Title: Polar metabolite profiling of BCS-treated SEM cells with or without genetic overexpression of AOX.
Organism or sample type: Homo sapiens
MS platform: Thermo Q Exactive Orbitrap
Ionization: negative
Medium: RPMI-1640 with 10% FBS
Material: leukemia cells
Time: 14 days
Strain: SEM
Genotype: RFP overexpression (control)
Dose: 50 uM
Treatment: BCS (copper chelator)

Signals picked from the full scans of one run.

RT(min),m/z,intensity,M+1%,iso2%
7.39,182.995,1.9e5,-,-
7.39,146.025,1.8e5,-,-
7.39,249.149,1.7e5,-,-
7.39,237.124,1.7e5,-,-
7.39,198.986,1.6e5,-,-
7.39,144.030,1.6e5,-,-
7.39,303.035,1.5e5,-,-
7.39,182.999,1.5e5,-,-
7.39,161.045,1.5e5,-,-
7.39,379.978,1.4e5,-,-
7.39,171.041,1.2e5,-,-
7.39,220.147,1.1e5,-,-
7.39,141.056,1.0e5,-,-
7.39,217.035,1.0e5,-,-
7.39,118.014,9.8e4,-,-
7.39,131.071,9.7e4,-,-
7.39,464.990,9.6e4,-,-
7.39,298.003,9.5e4,-,-
7.39,249.170,9.1e4,-,-
7.39,152.035,9.0e4,-,-
7.40,380.986,5.2e5,-,-
7.41,355.052,1.6e5,-,-
7.41,265.056,1.4e5,-,-
7.41,242.176,8.7e4,-,-
7.41,245.039,7.7e4,-,-
7.41,263.066,6.7e4,-,-
7.41,290.032,6.5e4,-,-
7.41,478.089,6.0e4,-,-
7.44,171.030,7.8e5,-,-
7.44,151.061,4.5e5,-,-
7.44,262.065,4.4e5,-,-
7.44,356.998,1.8e5,-,-
7.44,135.945,1.6e5,-,-
7.44,183.988,9.8e4,-,-
7.44,201.040,9.5e4,-,-
7.44,269.248,8.1e4,-,-
7.44,96.970,8.0e4,-,-
7.44,207.023,6.3e4,-,-
7.45,375.074,7.9e4,-,-
7.46,112.988,5.4e5,-,-
